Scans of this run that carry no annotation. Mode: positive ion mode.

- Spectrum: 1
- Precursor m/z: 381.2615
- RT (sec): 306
# Product m/z | intensity
109.0976 | 11
113.1003 | 13
166.1158 | 12
209.0112 | 10
216.1080 | 11
231.0643 | 11
251.1029 | 11
253.1436 | 22
259.0478 | 10
260.1555 | 13
281.0923 | 12
307.1758 | 10
309.8711 | 10
348.1405 | 12
350.0137 | 10
379.2077 | 18
379.2418 | 15
381.2650 | 100

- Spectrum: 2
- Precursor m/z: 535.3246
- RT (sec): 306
# Product m/z | intensity
155.1048 | 13
177.0548 | 16
303.1559 | 13
305.1732 | 14
310.1778 | 13
335.1866 | 13
348.2078 | 16
371.2703 | 13
375.2080 | 14
428.8409 | 18
435.2808 | 16
458.3878 | 13
503.2856 | 17
504.2936 | 13
515.4839 | 14
533.3091 | 73
533.3768 | 30
535.3218 | 100

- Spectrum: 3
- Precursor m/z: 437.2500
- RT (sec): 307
# Product m/z | intensity
183.0628 | 13
193.9870 | 13
209.1146 | 13
219.1120 | 16
232.0787 | 12
264.0812 | 15
274.9051 | 13
314.6647 | 12
337.1964 | 17
340.6733 | 13
360.9906 | 15
365.1568 | 12
374.7182 | 14
408.7110 | 13
417.2428 | 16
435.2195 | 35
435.2835 | 83
437.2532 | 100

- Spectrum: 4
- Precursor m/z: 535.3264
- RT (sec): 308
# Product m/z | intensity
191.0699 | 20
191.1037 | 19
265.0742 | 13
305.0824 | 14
319.1953 | 17
347.0026 | 12
347.1580 | 13
359.8899 | 12
375.1490 | 13
403.2424 | 23
417.2587 | 14
431.2338 | 17
474.4618 | 14
532.3195 | 13
532.3544 | 12
533.2183 | 68
533.3026 | 71
535.3214 | 100

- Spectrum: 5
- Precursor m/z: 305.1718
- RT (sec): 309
# Product m/z | intensity
143.1062 | 23
146.0683 | 20
175.1485 | 19
194.0909 | 21
204.8726 | 22
218.1107 | 19
219.0913 | 19
227.0542 | 54
230.1159 | 24
245.0779 | 47
253.1496 | 22
263.0794 | 100
273.1683 | 32
277.1836 | 32
290.1449 | 19
298.1494 | 20
301.0969 | 22
303.1463 | 29

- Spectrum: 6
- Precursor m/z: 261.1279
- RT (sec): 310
# Product m/z | intensity
99.0443 | 8
123.1161 | 8
148.0706 | 8
157.0737 | 9
185.0814 | 7
196.9031 | 7
199.0790 | 7
212.0885 | 8
228.0865 | 7
229.0816 | 7
230.9316 | 8
232.1218 | 9
243.1676 | 6
246.0813 | 5
247.0889 | 6
252.1153 | 8
259.1298 | 6
261.1298 | 100

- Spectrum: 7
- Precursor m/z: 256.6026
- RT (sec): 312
# Product m/z | intensity
113.0415 | 17
135.0802 | 55
167.0881 | 18
169.0457 | 14
178.0625 | 33
198.0490 | 17
209.0778 | 14
211.0078 | 16
223.1174 | 16
227.0522 | 15
228.0927 | 49
236.0897 | 43
236.9499 | 28
237.1356 | 15
238.9408 | 14
245.0943 | 100
246.1199 | 15
254.1010 | 39

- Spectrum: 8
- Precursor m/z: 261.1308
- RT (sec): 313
# Product m/z | intensity
154.9995 | 6
190.9618 | 6
199.0708 | 11
209.0639 | 3
217.9296 | 7
218.0878 | 7
222.1461 | 9
226.1347 | 16
232.9610 | 6
235.0713 | 7
235.0923 | 6
239.9183 | 12
248.0885 | 8
249.9426 | 9
252.0343 | 8
252.1562 | 13
253.1385 | 14
261.1284 | 100

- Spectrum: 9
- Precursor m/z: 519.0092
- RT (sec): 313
# Product m/z | intensity
119.0841 | 16
137.0949 | 13
194.0632 | 14
236.0926 | 12
283.1322 | 18
333.1326 | 13
345.8589 | 12
349.1885 | 13
385.4654 | 12
401.0683 | 12
403.2444 | 13
455.0978 | 12
498.4992 | 32
499.3052 | 16
507.4936 | 58
507.9901 | 16
516.5002 | 20
517.3163 | 100

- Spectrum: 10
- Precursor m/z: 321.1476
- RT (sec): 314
# Product m/z | intensity
97.1000 | 14
125.0966 | 36
171.1008 | 8
189.1125 | 18
209.0448 | 5
221.9355 | 5
227.0574 | 14
236.0894 | 6
245.0684 | 51
245.0993 | 6
246.0746 | 7
263.0789 | 100
281.0852 | 8
301.0956 | 10
312.1369 | 6
319.1180 | 8
319.2087 | 7
321.1462 | 66

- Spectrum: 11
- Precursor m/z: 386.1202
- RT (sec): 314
# Product m/z | intensity
137.0628 | 41
145.0265 | 37
177.0578 | 100
179.0838 | 22
189.0221 | 26
229.0742 | 23
247.0802 | 32
263.0793 | 45
289.0899 | 27
295.1311 | 26
334.6728 | 24
337.0710 | 30
349.2275 | 28
352.8699 | 28
370.2007 | 27
377.1055 | 22
383.1162 | 26
386.1240 | 30

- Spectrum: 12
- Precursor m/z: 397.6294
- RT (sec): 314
# Product m/z | intensity
137.0613 | 93
151.1144 | 33
173.9981 | 34
177.0561 | 100
189.1084 | 45
197.1022 | 39
204.0899 | 34
233.0109 | 36
260.1318 | 34
265.0765 | 39
278.1453 | 35
287.0419 | 52
289.0857 | 83
302.0721 | 39
367.1841 | 57
383.1108 | 55
391.7161 | 34
395.2361 | 45

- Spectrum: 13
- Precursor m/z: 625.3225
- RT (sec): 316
# Product m/z | intensity
123.1108 | 71
204.0875 | 67
215.0603 | 68
267.1519 | 92
281.1502 | 86
287.1538 | 67
331.8714 | 90
335.2582 | 76
337.2380 | 67
345.1332 | 78
383.1250 | 77
484.2573 | 71
528.5417 | 94
571.2222 | 76
579.3214 | 74
622.3486 | 72
623.2983 | 100
623.3660 | 87

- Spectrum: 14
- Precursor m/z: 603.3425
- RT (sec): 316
# Product m/z | intensity
195.1519 | 26
233.0646 | 28
284.1584 | 35
352.2688 | 24
363.2183 | 25
369.1974 | 26
386.7076 | 30
397.2245 | 29
416.2051 | 31
489.3164 | 24
523.7237 | 24
529.3128 | 34
533.6123 | 28
557.3459 | 26
562.8831 | 25
569.3261 | 24
601.3271 | 56
601.3810 | 100

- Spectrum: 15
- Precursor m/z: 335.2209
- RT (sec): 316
# Product m/z | intensity
109.1008 | 2
145.0993 | 2
177.0877 | 2
199.0603 | 3
217.0803 | 2
233.0728 | 2
240.1081 | 2
251.0509 | 2
252.1476 | 2
263.0751 | 2
265.0901 | 2
291.0670 | 2
296.7917 | 2
303.1568 | 2
311.0451 | 2
312.8934 | 2
333.2044 | 6
335.2202 | 100

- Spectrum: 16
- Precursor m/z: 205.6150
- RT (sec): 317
# Product m/z | intensity
105.0652 | 100
113.0950 | 90
124.9911 | 53
141.1355 | 52
170.9569 | 63
171.0468 | 57
176.0967 | 15
188.9656 | 25
194.1538 | 50
201.0777 | 90

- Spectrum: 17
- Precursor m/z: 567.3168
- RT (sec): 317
# Product m/z | intensity
125.1017 | 14
181.0546 | 13
225.0433 | 13
274.1664 | 13
295.9005 | 13
298.1139 | 12
369.3727 | 13
407.2051 | 24
447.2994 | 14
453.1248 | 12
469.1319 | 15
472.1645 | 13
523.2939 | 14
564.2922 | 17
564.3585 | 17
565.2971 | 36
565.3464 | 36
567.3117 | 100

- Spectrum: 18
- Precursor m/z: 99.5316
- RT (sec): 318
# Product m/z | intensity
79.0178 | 100
80.0163 | 30
86.9990 | 22
87.9423 | 26
88.0234 | 82
97.0279 | 73

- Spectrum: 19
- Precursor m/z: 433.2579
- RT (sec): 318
# Product m/z | intensity
97.0995 | 15
101.0635 | 15
119.0851 | 19
182.0816 | 16
189.1607 | 15
196.0824 | 15
223.0497 | 17
287.0848 | 15
293.1039 | 17
342.2088 | 15
346.1738 | 17
362.1583 | 15
375.2151 | 36
387.9792 | 15
414.2445 | 15
431.2411 | 63
431.2730 | 40
433.2539 | 100

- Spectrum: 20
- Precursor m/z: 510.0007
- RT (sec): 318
# Product m/z | intensity
95.0128 | 19
185.1347 | 18
209.1563 | 19
293.0638 | 23
326.1021 | 18
331.7122 | 17
365.1684 | 18
413.9272 | 19
453.7934 | 21
498.4930 | 18
498.6809 | 19
498.9877 | 27
499.5033 | 25
506.8216 | 25
507.2560 | 34
507.2965 | 39
507.3289 | 21
507.4991 | 100

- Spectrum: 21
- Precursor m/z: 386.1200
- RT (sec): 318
# Product m/z | intensity
96.0925 | 39
137.0587 | 82
177.0527 | 81
218.0221 | 54
255.0897 | 52
261.1278 | 40
297.1055 | 50
322.1766 | 40
325.1100 | 42
329.6542 | 46
337.1910 | 40
339.8911 | 40
350.0811 | 44
364.8575 | 41
367.1088 | 47
368.8734 | 100
373.1171 | 39
377.1144 | 86

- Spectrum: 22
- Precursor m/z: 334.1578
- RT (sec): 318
# Product m/z | intensity
97.1042 | 40
145.0223 | 42
189.0940 | 40
189.1127 | 56
201.0450 | 39
211.0663 | 64
217.0745 | 47
235.0817 | 48
245.0594 | 46
263.0806 | 53
271.0860 | 45
281.0659 | 39
307.1175 | 41
315.1489 | 63
315.1950 | 45
317.0924 | 100
324.6784 | 42
326.1638 | 47

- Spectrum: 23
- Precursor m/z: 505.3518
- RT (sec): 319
# Product m/z | intensity
107.0837 | 7
165.1349 | 9
250.1300 | 7
339.3881 | 7
340.1455 | 9
344.0090 | 7
345.8305 | 8
346.1758 | 7
347.6732 | 8
357.7081 | 8
389.8445 | 7
398.7758 | 7
482.7339 | 9
487.3352 | 13
499.0032 | 8
503.2943 | 44
503.3304 | 84
505.3474 | 100

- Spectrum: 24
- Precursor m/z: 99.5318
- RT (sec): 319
# Product m/z | intensity
79.0180 | 65
87.0094 | 11
88.0237 | 100
97.0294 | 65

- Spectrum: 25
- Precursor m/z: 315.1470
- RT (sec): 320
# Product m/z | intensity
105.0695 | 17
167.0854 | 19
226.1052 | 19
227.0583 | 33
227.1226 | 18
228.0886 | 16
233.0704 | 23
243.0848 | 16
245.0685 | 41
245.0967 | 18
247.1055 | 17
260.1321 | 17
263.0827 | 100
281.0815 | 15
300.1807 | 18
301.0950 | 40
307.1884 | 16
313.1684 | 29

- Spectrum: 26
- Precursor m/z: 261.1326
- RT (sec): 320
# Product m/z | intensity
97.0236 | 8
151.0406 | 11
167.0678 | 10
174.0952 | 11
181.0547 | 8
185.1259 | 5
190.0923 | 9
209.0706 | 6
210.1123 | 11
211.0585 | 7
237.0692 | 9
241.0614 | 7
242.1458 | 7
242.1909 | 6
243.0710 | 5
245.2269 | 8
249.1241 | 8
261.1296 | 100

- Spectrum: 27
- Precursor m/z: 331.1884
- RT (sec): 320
# Product m/z | intensity
81.0675 | 12
143.1087 | 17
147.1221 | 15
178.0817 | 13
195.0371 | 15
225.0792 | 11
225.1820 | 13
232.1116 | 12
234.1419 | 14
254.8700 | 14
258.8990 | 11
268.1793 | 12
270.1132 | 12
277.2170 | 18
302.1431 | 11
312.9143 | 19
329.1352 | 11
331.1913 | 100

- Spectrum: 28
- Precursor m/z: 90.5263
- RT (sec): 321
# Product m/z | intensity
79.0195 | 100
80.4779 | 20
88.0222 | 88

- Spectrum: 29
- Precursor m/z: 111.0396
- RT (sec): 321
# Product m/z | intensity
74.9746 | 30
79.0163 | 57
81.8834 | 5
81.9060 | 13
97.0300 | 100
100.0331 | 24
108.0157 | 9

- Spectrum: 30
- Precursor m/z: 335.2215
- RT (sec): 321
# Product m/z | intensity
140.0761 | 4
155.0240 | 4
173.0433 | 4
195.0222 | 4
208.1252 | 5
220.1042 | 5
227.0165 | 4
233.0739 | 5
263.0891 | 4
267.0935 | 4
273.0955 | 6
296.1802 | 5
301.0984 | 5
314.1497 | 5
317.6820 | 5
318.1716 | 4
333.1970 | 10
335.2205 | 100

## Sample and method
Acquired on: maXis
Method: C18 reverse phase, ESI positive, maXis
Run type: blank
Study: Shiseido skin samples
MassIVE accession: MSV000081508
